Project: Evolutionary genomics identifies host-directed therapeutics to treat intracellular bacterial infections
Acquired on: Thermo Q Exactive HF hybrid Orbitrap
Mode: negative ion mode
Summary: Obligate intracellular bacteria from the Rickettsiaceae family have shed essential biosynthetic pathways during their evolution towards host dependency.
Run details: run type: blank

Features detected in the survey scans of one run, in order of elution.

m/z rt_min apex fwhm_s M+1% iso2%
223.839 6.64 6.2e4 8 - -
225.897 6.64 5.5e4 6 - -
447.672 6.64 5.3e4 3 - -
301.826 6.64 5.1e4 3 - -
265.851 6.65 3.3e5 7 - -
263.889 6.65 2.6e5 7 - -
64.455 6.65 9.9e4 6 - -
63.957 6.65 8.7e4 14 - -
64.456 6.65 8.1e4 14 - -
169.834 6.65 6.6e4 8 - -
269.845 6.65 6.4e4 5 - -
239.852 6.65 5.7e4 5 - -
286.715 6.65 5.4e4 5 - -
195.863 6.65 5.2e5 6 - -
197.860 6.65 4.8e5 2 - -
197.759 6.65 3.6e5 2 - -
91.020 6.65 2.4e5 2 - -
199.756 6.65 1.6e5 3 - -
160.806 6.65 1.3e5 3 - -
288.712 6.65 9.5e4 9 - -
220.853 6.65 9.4e4 13 - -
124.040 6.65 9.0e4 109 - -
290.709 6.65 9.0e4 5 - -
195.763 6.66 3.0e5 3 - -
260.816 6.66 2.3e5 8 - -
199.859 6.66 2.2e5 8 - -
138.881 6.66 1.3e5 3 - -
285.814 6.66 1.1e5 9 - -
223.900 6.66 1.0e5 10 - -
442.682 6.66 8.6e4 2 - -
87.009 6.67 3.9e5 103 - -
438.664 6.67 1.4e5 8 - -
150.887 6.67 1.2e5 8 - -
283.817 6.67 1.0e5 7 - -
207.891 6.67 6.9e4 5 - -
130.996 6.67 6.3e4 4 - -
213.872 6.67 4.9e4 7 - -
179.840 6.67 5.2e5 7 - -
181.837 6.67 4.5e5 7 - -
199.855 6.67 3.1e5 5 - -
195.800 6.67 2.5e5 7 - -
195.859 6.68 5.3e5 6 - -
221.903 6.68 2.6e5 11 - -
211.831 6.68 1.9e5 5 - -
70.946 6.68 1.8e5 5 - -
72.943 6.68 1.7e5 3 - -
202.802 6.68 1.3e5 5 - -
118.927 6.68 9.3e4 3 - -
259.824 6.68 8.4e4 4 - -
302.697 6.68 4.7e4 4 - -
126.905 6.69 5.1e5 38 - -
96.922 6.69 1.6e5 8 - -
118.001 6.69 1.4e5 5 - -
177.845 6.69 9.3e4 9 - -
211.874 6.69 8.8e4 5 - -
152.884 6.69 8.1e4 10 - -
177.913 6.69 6.5e4 4 - -
157.051 6.69 6.4e4 8 - -
159.845 6.69 1.1e5 8 - -
82.972 6.69 1.0e5 3 - -
197.027 6.69 5.6e4 3 - -
154.869 6.70 5.2e5 5 - -
203.844 6.70 3.6e5 5 - -
175.840 6.70 2.7e5 5 - -
80.975 6.70 1.8e5 5 - -
116.004 6.70 1.8e5 5 - -
177.837 6.70 1.3e5 5 - -
170.848 6.70 1.3e5 5 - -
108.902 6.70 1.3e5 9 - -
128.999 6.70 9.6e4 8 - -
110.899 6.70 6.8e4 13 - -
118.900 6.70 5.6e4 8 - -
125.873 6.71 5.7e5 7 - -
203.799 6.71 5.2e5 5 - -
163.847 6.71 4.2e5 6 - -
156.866 6.71 3.8e5 5 - -
161.850 6.71 3.6e5 5 - -
173.843 6.71 3.3e5 5 - -
90.987 6.71 2.5e5 8 - -
183.834 6.71 1.8e5 7 - -
96.970 6.71 1.1e5 6 - -
436.667 6.71 9.9e4 7 - -
159.860 6.71 9.5e4 7 - -
201.749 6.71 8.0e4 5 - -
129.867 6.71 7.5e4 6 - -
116.951 6.71 6.7e4 6 - -
201.854 6.71 6.1e4 6 - -
178.051 6.71 5.5e4 4 - -
127.870 6.72 3.6e5 6 - -
151.874 6.72 2.3e5 6 - -
178.834 6.72 1.1e5 6 - -
206.840 6.72 1.1e5 5 - -
123.878 6.72 6.4e4 5 - -
437.687 6.72 5.3e5 3 - -
413.650 6.72 3.9e5 3 - -
411.653 6.72 3.6e5 2 - -
415.647 6.72 3.4e5 2 - -
409.656 6.72 1.8e5 2 - -
174.887 6.72 1.7e5 8 - -
168.832 6.72 1.7e5 5 - -
417.644 6.72 1.3e5 5 - -
122.894 6.72 9.7e4 6 - -
116.905 6.72 9.6e4 6 - -
161.903 6.72 6.4e4 12 - -
246.798 6.72 5.3e4 4 - -
217.865 6.73 5.0e5 4 - -
182.871 6.73 4.5e5 8 - -
445.675 6.73 3.5e5 3 - -
184.868 6.73 3.1e5 8 - -
440.661 6.73 1.9e5 2 - -
217.854 6.73 1.5e5 9 - -
442.658 6.73 1.4e5 2 - -
208.837 6.73 1.3e5 5 - -
447.672 6.73 1.0e5 2 - -
158.863 6.73 9.6e4 5 - -
120.908 6.73 6.8e4 8 - -
156.066 6.73 6.0e4 4 - -
183.871 6.73 5.5e4 2 - -
244.802 6.73 5.2e4 5 - -
119.907 6.74 4.8e5 8 - -
165.894 6.74 3.7e5 10 - -
184.876 6.74 5.4e4 7 - -
253.794 6.74 8.6e4 7 - -
189.869 6.74 6.2e4 4 - -
222.842 6.74 5.8e4 3 - -
382.684 6.74 5.7e4 3 - -
241.849 6.74 5.6e4 4 - -
221.842 6.75 5.6e5 5 - -
261.813 6.75 4.6e5 13 - -
297.733 6.75 4.5e5 4 11 52
263.890 6.75 3.6e5 6 - -
295.736 6.75 3.3e5 4 - -
301.863 6.75 3.0e5 6 - -
277.770 6.75 2.2e5 5 - -
279.767 6.75 2.1e5 5 - -
121.904 6.75 1.9e5 5 - -
232.854 6.75 1.7e5 5 - -
241.793 6.75 1.5e5 5 - -
164.897 6.75 1.5e5 8 - -
192.900 6.75 1.5e5 6 - -
187.861 6.75 1.5e5 5 - -
223.839 6.75 1.3e5 5 - -
255.747 6.75 1.2e5 12 - -
234.851 6.75 1.2e5 5 - -
257.743 6.75 1.1e5 12 - -
63.956 6.75 1.1e5 13 - -
243.790 6.75 1.0e5 4 - -
255.900 6.75 9.6e4 6 - -
135.902 6.75 9.0e4 5 - -
235.828 6.75 8.9e4 5 - -
281.765 6.75 8.8e4 3 - -
263.855 6.75 7.8e4 3 - -
220.845 6.75 6.8e4 4 - -
255.791 6.75 6.6e4 5 - -
128.881 6.75 6.1e4 4 - -
129.019 6.75 5.6e4 8 - -
186.865 6.75 5.6e4 3 - -
222.850 6.75 5.3e4 5 - -
172.868 6.76 2.0e5 5 - -
136.910 6.76 1.8e5 6 - -
189.858 6.76 6.3e4 4 - -
91.020 6.77 2.6e5 6 - -
275.880 6.77 1.6e5 7 - -
269.845 6.77 1.3e5 5 - -
225.897 6.77 1.1e5 9 - -
319.771 6.77 1.0e5 5 - -
257.898 6.77 8.9e4 6 - -
208.825 6.77 8.5e4 6 - -
239.852 6.77 7.9e4 5 - -
313.838 6.77 7.2e4 5 - -
362.780 6.77 7.1e4 5 - -
316.779 6.77 6.4e4 5 - -
138.907 6.77 5.6e4 3 - -
325.862 6.77 3.0e5 5 17 39
357.881 6.77 2.3e5 5 - -
167.837 6.77 1.9e5 5 - -
316.833 6.77 1.6e5 5 - -
359.877 6.77 1.4e5 6 - -
179.892 6.77 1.3e5 5 - -
171.832 6.77 1.2e5 4 - -
256.846 6.77 9.0e4 5 - -
279.857 6.77 8.7e4 4 - -
321.768 6.77 7.8e4 4 - -
372.808 6.77 6.0e4 3 - -
266.851 6.77 5.8e4 5 - -
210.821 6.77 5.5e4 3 - -
268.848 6.77 5.1e4 3 - -
92.920 6.77 4.8e4 7 - -
234.820 6.78 3.2e5 4 - -
169.834 6.78 1.9e5 5 - -
137.898 6.78 8.9e4 3 - -
235.820 6.78 8.2e4 3 - -
386.842 6.78 6.3e4 6 - -
376.813 6.78 5.2e4 4 - -
100.952 6.79 2.1e5 3 - -
321.904 6.79 1.4e5 5 - -
229.874 6.79 8.7e4 7 - -
123.009 6.79 6.7e4 14 - -
231.871 6.79 5.8e4 3 - -
144.916 6.79 5.8e4 5 - -
